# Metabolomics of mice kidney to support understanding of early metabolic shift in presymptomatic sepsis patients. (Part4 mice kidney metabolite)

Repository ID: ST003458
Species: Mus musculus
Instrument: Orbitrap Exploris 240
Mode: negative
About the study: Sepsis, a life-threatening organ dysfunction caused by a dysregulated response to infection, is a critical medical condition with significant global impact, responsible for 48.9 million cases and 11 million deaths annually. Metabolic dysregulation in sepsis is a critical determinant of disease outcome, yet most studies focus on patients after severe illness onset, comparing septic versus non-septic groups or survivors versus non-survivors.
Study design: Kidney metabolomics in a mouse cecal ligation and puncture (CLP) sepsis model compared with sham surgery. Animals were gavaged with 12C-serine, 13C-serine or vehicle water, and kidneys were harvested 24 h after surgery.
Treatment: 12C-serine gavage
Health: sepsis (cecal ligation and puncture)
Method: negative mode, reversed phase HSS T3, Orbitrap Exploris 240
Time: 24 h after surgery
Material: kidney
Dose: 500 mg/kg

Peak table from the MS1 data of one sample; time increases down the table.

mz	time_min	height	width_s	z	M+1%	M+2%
185.947	1.34	3.6e5	5	-	-	-
143.952	1.34	2.9e5	5	-	-	-
423.963	1.34	2.7e5	3	-	-	-
609.992	1.34	2.6e5	2	-	-	-
163.025	1.34	2.2e5	3	-	-	-
233.078	1.34	2.1e5	6	-	-	-
186.934	1.34	2.1e5	4	-	-	-
241.002	1.34	2.1e5	3	-	-	-
393.033	1.34	2.1e5	3	-	-	-
175.072	1.34	2.0e5	3	-	-	-
175.942	1.34	2.0e5	5	-	-	-
361.011	1.34	1.8e5	3	-	-	-
189.004	1.34	1.8e5	5	-	-	-
459.940	1.34	1.8e5	4	-	-	-
233.929	1.34	1.8e5	5	-	-	-
216.099	1.34	1.7e5	3	-	-	-
335.076	1.34	1.6e5	5	-	-	-
201.071	1.34	1.6e5	3	-	-	-
267.945	1.34	1.6e5	4	-	-	-
282.999	1.34	1.5e5	3	-	-	-
220.083	1.34	1.5e5	7	-	-	-
282.921	1.34	1.4e5	3	-	-	-
347.860	1.34	1.4e5	5	-	-	-
210.008	1.34	1.2e5	3	-	-	-
284.918	1.34	1.1e5	3	-	-	-
379.065	1.34	1.0e5	3	-	-	-
306.084	1.34	1.0e5	3	-	-	-
460.947	1.34	9.9e4	3	-	-	-
142.944	1.34	9.5e4	4	-	-	-
560.141	1.34	9.4e4	4	-	-	-
85.947	1.34	9.0e4	4	-	-	-
303.922	1.34	8.0e4	5	-	-	-
253.010	1.34	7.7e4	3	-	-	-
461.937	1.34	7.1e4	4	-	-	-
446.155	1.35	2.3e5	3	-	-	-
332.066	1.35	1.8e5	3	-	-	-
189.940	1.35	1.6e5	5	-	-	-
503.176	1.35	1.5e5	3	-	-	-
141.936	1.35	1.4e5	5	-	-	-
424.970	1.35	1.4e5	3	-	-	-
266.088	1.35	1.3e5	5	-	-	-
317.147	1.36	4.7e5	3	1	15	-
311.884	1.36	3.9e5	8	-	-	-
422.107	1.36	3.6e5	5	1	13	-
343.066	1.36	2.8e5	3	-	-	-
136.863	1.36	2.8e5	9	-	-	-
377.049	1.36	2.8e5	3	-	-	-
283.939	1.36	2.0e5	5	-	-	-
254.982	1.36	1.7e5	4	-	-	-
313.881	1.36	7.9e4	8	-	-	-
568.166	1.36	7.0e4	2	-	-	-
347.995	1.36	6.5e4	5	-	-	-
287.008	1.36	6.3e4	3	-	-	-
283.078	1.37	1.6e5	4	-	-	-
274.919	1.37	1.4e5	5	-	-	-
114.031	1.37	1.4e5	3	-	-	-
271.105	1.37	1.0e5	3	-	-	-
475.145	1.37	9.8e4	3	-	-	-
310.895	1.37	9.5e4	2	-	-	-
97.004	1.37	9.3e4	3	-	-	-
412.110	1.37	7.1e4	4	-	-	-
152.120	1.38	2.9e5	3	-	-	-
117.019	1.38	1.0e5	3	-	-	-
202.084	1.38	7.7e4	7	-	-	-
166.029	1.38	6.4e4	2	-	-	-
206.104	1.40	4.4e5	3	-	-	-
146.082	1.40	2.8e5	3	-	-	-
105.019	1.40	2.3e5	4	-	-	-
145.062	1.40	2.1e5	6	-	-	-
335.039	1.40	1.5e5	2	-	-	-
273.121	1.40	1.1e5	3	-	-	-
313.953	1.40	1.0e5	3	-	-	-
184.986	1.41	5.2e5	3	1	5	34
261.073	1.41	3.9e5	3	1	10	-
166.975	1.41	2.3e5	3	-	-	-
246.110	1.41	1.6e5	3	-	-	-
130.999	1.41	1.2e5	3	-	-	-
244.992	1.41	1.1e5	3	-	-	-
215.068	1.41	7.5e4	3	-	-	-
215.905	1.41	7.4e4	4	-	-	-
164.836	1.42	2.2e5	5	-	-	-
183.848	1.42	8.3e4	4	-	-	-
339.838	1.42	7.8e4	5	1	17	-
197.808	1.43	4.9e5	3	-	-	-
195.811	1.43	3.8e5	3	-	-	-
237.934	1.43	3.1e5	4	-	-	-
199.805	1.43	2.3e5	3	-	-	-
255.822	1.43	1.9e5	3	-	-	-
257.819	1.43	1.6e5	3	-	-	-
219.846	1.43	1.5e5	4	-	-	-
247.963	1.43	1.2e5	7	-	-	-
221.843	1.43	1.0e5	3	-	-	-
170.833	1.43	9.3e4	4	-	-	-
219.863	1.43	7.1e4	5	-	-	-
225.897	1.44	4.4e5	3	-	-	-
215.869	1.44	4.2e5	3	-	-	-
125.873	1.44	4.0e5	3	-	-	-
135.902	1.44	3.2e5	3	-	-	-
217.866	1.44	2.9e5	3	-	-	-
233.078	1.44	2.8e5	3	1	9	-
